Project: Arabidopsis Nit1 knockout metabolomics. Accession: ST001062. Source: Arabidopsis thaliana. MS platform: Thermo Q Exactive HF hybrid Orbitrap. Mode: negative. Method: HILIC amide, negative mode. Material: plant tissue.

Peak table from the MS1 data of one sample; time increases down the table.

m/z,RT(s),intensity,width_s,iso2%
353.858,302,6.3e5,2,-
122.975,302,3.3e5,4,-
317.882,302,3.1e5,4,-
85.028,303,2.0e6,11,-
132.867,303,1.2e6,2,-
115.002,303,7.9e5,10,-
89.023,303,6.9e5,5,-
389.125,303,4.7e5,5,-
355.104,303,3.5e5,4,-
587.155,303,3.1e5,3,-
127.003,303,2.7e5,9,-
245.007,303,2.6e5,5,-
225.062,303,2.4e5,7,-
121.028,303,2.5e6,4,-
614.174,303,7.7e5,3,-
205.994,303,3.3e5,9,-
254.029,303,2.6e5,13,-
254.031,303,2.5e5,12,-
132.867,304,1.6e6,5,-
399.170,304,1.5e6,5,-
134.864,304,1.1e6,6,-
83.013,304,8.8e5,14,-
101.023,304,8.1e5,8,-
242.015,304,6.0e5,10,-
224.005,304,5.0e5,9,-
136.862,304,4.7e5,6,-
214.996,304,4.5e5,6,-
581.189,304,3.9e5,5,-
103.002,304,2.8e6,3,-
277.020,304,1.9e6,4,-
75.007,304,1.6e6,4,-
146.965,304,2.8e5,5,-
112.987,306,3.3e6,3,-
103.002,306,2.3e6,3,-
422.131,306,3.0e5,3,-
577.157,306,4.1e6,3,7
640.153,306,1.1e6,5,8
156.066,306,1.0e6,5,-
318.120,306,8.2e5,5,-
381.115,306,4.4e5,5,-
114.055,306,2.8e5,5,-
613.134,306,2.5e5,4,50
406.136,307,4.5e5,3,-
623.163,307,3.0e5,3,-
665.174,307,2.6e5,2,-
261.025,308,2.5e6,6,-
91.003,308,1.9e6,3,-
297.119,308,2.3e6,4,2
319.031,308,6.4e5,4,-
281.070,308,3.7e5,3,-
85.028,309,1.8e6,4,-
115.523,309,2.7e5,3,-
542.051,310,3.8e5,3,-
96.959,311,3.9e6,3,-
197.807,311,1.6e6,5,-
195.810,311,1.3e6,5,-
315.885,311,1.3e6,5,64
160.841,311,1.1e6,12,-
351.861,311,1.1e6,5,96
162.838,311,1.0e6,11,-
103.002,311,9.2e5,3,-
199.804,311,8.5e5,5,-
239.077,311,7.8e5,5,-
101.023,311,7.7e5,14,-
477.097,311,6.4e5,5,-
421.165,311,4.8e5,3,-
355.856,311,2.5e5,6,-
187.860,311,2.1e6,14,-
216.877,311,4.9e5,15,-
476.880,311,4.3e5,7,-
446.046,311,2.9e5,8,-
301.020,312,1.5e6,4,-
487.125,313,2.3e6,3,5
134.894,313,3.1e5,12,-
164.835,313,2.9e5,12,-
209.066,313,2.8e5,6,-
194.927,313,2.8e5,4,-
322.093,313,1.1e6,5,-
189.003,313,9.1e5,5,-
457.208,313,5.4e5,3,-
311.135,313,4.6e5,7,-
421.042,313,3.0e5,2,-
438.983,313,2.6e5,3,-
103.002,314,6.4e5,11,-
335.099,314,2.8e5,4,-
297.119,315,3.9e6,5,2
87.007,315,1.9e6,4,-
557.022,317,2.5e6,8,13
91.003,317,1.8e6,3,-
299.985,317,1.4e6,8,-
119.266,317,1.3e6,8,-
100.932,317,6.7e5,24,-
119.269,317,6.1e5,8,-
395.193,317,5.6e5,5,-
241.002,317,4.0e5,8,-
169.040,317,4.0e5,3,-
315.012,317,3.9e5,8,-
320.959,317,3.1e5,8,-
189.857,317,1.4e6,13,-
95.951,317,4.0e5,8,-
214.880,317,1.5e6,15,-
197.807,317,1.1e6,4,-
195.810,317,8.0e5,4,-
353.858,317,7.2e5,4,-
475.146,317,5.9e5,3,-
199.804,317,5.8e5,4,-
191.854,317,2.5e5,12,-
91.002,318,2.1e6,5,-
87.007,318,1.1e6,5,-
85.028,318,1.0e6,4,-
351.862,318,7.3e5,4,-
302.088,318,5.2e5,3,-
379.198,318,3.6e5,3,-
355.855,318,2.5e5,4,-
112.987,319,2.3e6,8,-
347.026,319,2.2e6,7,4
365.036,319,7.7e5,7,-
85.028,319,1.2e6,7,-
101.023,319,7.2e5,2,-
554.347,321,1.5e6,2,5
327.109,321,1.5e6,4,-
96.959,321,1.3e6,4,-
71.013,321,1.3e6,3,-
100.932,321,5.5e5,5,-
91.003,321,1.9e6,2,-
241.899,321,1.9e6,2,-
481.121,321,9.6e5,3,10
175.024,321,8.2e5,6,-
243.899,321,3.7e5,2,-
447.188,321,2.5e5,4,-
101.023,322,6.6e5,14,-
292.083,322,4.4e5,3,-
383.047,322,2.6e5,7,-
133.013,322,6.2e5,2,-
146.965,322,3.4e5,2,-
311.135,322,2.7e5,4,-
136.862,323,2.8e5,11,-
87.007,323,6.1e5,4,-
400.074,323,2.6e5,3,-
325.114,324,1.0e6,4,-
273.025,324,4.6e5,5,-
72.992,324,3.5e5,3,-
363.074,324,4.3e5,3,-
492.104,324,9.9e5,3,12
119.034,325,3.6e5,10,-
207.029,325,2.7e6,6,-
337.362,325,2.6e5,7,-
340.795,325,2.5e5,7,-
134.016,326,7.3e5,3,-
96.959,326,4.5e5,3,-
189.033,326,3.1e5,6,-
149.023,327,3.2e6,3,-
248.080,327,8.5e5,6,-
497.168,327,3.9e5,6,-
346.831,327,3.7e5,4,-
436.074,327,2.8e5,2,-
135.017,327,2.6e5,5,-
147.044,327,2.5e5,3,-
84.768,327,3.8e6,4,-
297.119,327,3.3e6,4,-
115.002,327,3.1e6,4,-
179.071,327,2.6e6,3,-
84.769,327,2.1e6,3,-
164.047,327,2.1e6,3,-
71.013,327,1.3e6,22,-
531.100,327,1.2e6,5,-
438.998,327,1.0e6,3,-
85.019,327,6.6e5,3,-
323.042,327,5.9e5,2,-
437.039,327,5.5e5,2,-
385.154,327,4.0e5,3,-
717.109,327,3.8e5,4,-
120.016,327,3.4e5,2,-
71.011,327,3.4e5,3,-
85.020,327,3.3e5,4,-
701.135,327,3.0e5,4,-
331.575,327,2.9e5,4,-
346.825,327,2.8e5,4,-
120.019,327,2.6e5,1,-
377.028,327,2.5e5,8,-
555.285,327,2.5e5,3,-
679.153,328,9.4e5,2,-
331.570,328,3.7e5,4,-
307.084,328,7.7e5,4,-
89.023,328,5.1e5,19,-
151.025,330,1.5e6,4,-
502.016,330,3.3e5,2,-
514.019,331,2.3e6,2,12
437.060,331,1.9e6,3,-
108.515,331,9.4e5,3,-
108.518,331,5.2e5,3,-
438.052,331,4.4e5,2,-
319.094,331,3.9e5,3,-
869.133,331,3.5e5,2,-
499.914,331,3.4e5,2,-
96.959,332,1.4e6,1,-
97.003,332,1.4e6,2,-
114.030,332,1.8e6,3,-
103.002,332,4.0e5,17,-
645.258,332,3.4e5,4,-
